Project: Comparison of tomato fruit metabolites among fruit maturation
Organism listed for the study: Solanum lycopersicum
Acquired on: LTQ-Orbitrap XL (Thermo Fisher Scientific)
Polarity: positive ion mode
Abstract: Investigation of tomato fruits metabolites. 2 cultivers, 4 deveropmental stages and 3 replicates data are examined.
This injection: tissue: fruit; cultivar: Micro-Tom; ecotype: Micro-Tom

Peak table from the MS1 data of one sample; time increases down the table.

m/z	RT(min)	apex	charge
170.081	1.32	2.6e5	-
139.003	1.32	2.2e5	-
556.092	1.32	1.7e5	-
332.562	1.32	1.5e5	-
154.086	1.32	1.1e5	-
470.144	1.32	1.1e5	-
482.107	1.32	1.1e5	-
307.083	1.32	1.0e5	-
120.066	1.32	1.0e5	-
104.053	1.32	9.2e4	-
144.102	1.32	8.5e4	-
500.118	1.32	7.4e4	-
239.112	1.32	7.2e4	-
274.092	1.32	6.2e4	-
144.066	1.32	5.7e4	-
327.316	1.32	5.6e4	-
137.060	1.32	5.6e4	-
152.071	1.32	5.6e4	-
111.008	1.32	5.3e4	-
446.150	1.32	4.9e4	-
500.048	1.32	4.5e4	-
160.060	1.32	4.3e4	-
123.047	1.32	3.9e4	-
256.139	1.32	3.9e4	-
402.088	1.34	2.5e5	1
106.069	1.34	1.8e5	-
404.035	1.34	1.8e5	1
206.066	1.34	1.2e5	-
192.087	1.34	6.7e4	-
666.209	1.34	6.6e4	-
594.115	1.34	6.0e4	-
410.074	1.34	4.1e4	-
534.166	1.34	3.5e4	-
195.088	1.36	2.6e5	-
599.058	1.36	2.5e5	1
631.008	1.36	2.0e5	1
384.114	1.36	1.8e5	-
210.057	1.36	1.4e5	-
344.091	1.36	1.3e5	-
807.062	1.36	9.1e4	1
210.052	1.36	7.3e4	-
436.985	1.36	7.0e4	-
367.087	1.36	6.4e4	-
286.092	1.36	6.1e4	-
786.142	1.36	5.8e4	-
348.128	1.36	4.6e4	-
427.100	1.36	4.3e4	-
407.043	1.36	4.2e4	-
175.021	1.36	4.1e4	-
151.152	1.36	3.9e4	-
210.077	1.36	3.8e4	-
621.053	1.36	3.5e4	-
577.778	1.36	3.4e4	-
615.035	1.38	3.0e5	1
325.113	1.38	2.2e5	-
343.123	1.38	1.6e5	1
338.075	1.38	1.2e5	-
601.047	1.38	9.5e4	-
442.976	1.38	4.0e4	-
314.144	1.40	2.3e5	-
437.104	1.40	2.1e5	-
454.130	1.40	1.4e5	-
381.079	1.40	1.3e5	-
212.008	1.40	1.1e5	-
683.050	1.40	9.0e4	-
631.198	1.40	8.5e4	1
491.023	1.40	5.9e4	-
393.983	1.40	5.6e4	-
430.056	1.40	5.6e4	-
653.089	1.40	5.5e4	-
481.068	1.40	5.4e4	-
335.074	1.40	3.8e4	-
105.055	1.42	2.7e5	-
267.107	1.42	2.5e5	-
305.063	1.42	1.8e5	-
287.980	1.42	1.6e5	-
158.045	1.42	1.6e5	-
402.160	1.42	1.0e5	-
208.064	1.42	9.8e4	-
225.043	1.42	8.8e4	-
513.054	1.42	6.1e4	-
221.092	1.45	2.2e5	-
398.202	1.45	1.8e5	-
132.098	1.45	1.2e5	-
322.107	1.45	1.1e5	-
315.048	1.45	8.4e4	-
262.998	1.45	8.0e4	-
423.008	1.45	7.0e4	-
302.039	1.45	4.2e4	-
214.011	1.45	4.1e4	-
214.071	1.47	1.5e5	-
232.082	1.47	1.2e5	-
472.112	1.47	6.5e4	-
307.150	1.47	5.9e4	-
310.059	1.47	5.3e4	-
312.165	1.47	5.0e4	-
345.166	1.47	4.7e4	-
327.322	1.47	4.6e4	-
366.133	1.47	4.0e4	-
448.254	1.47	3.8e4	-
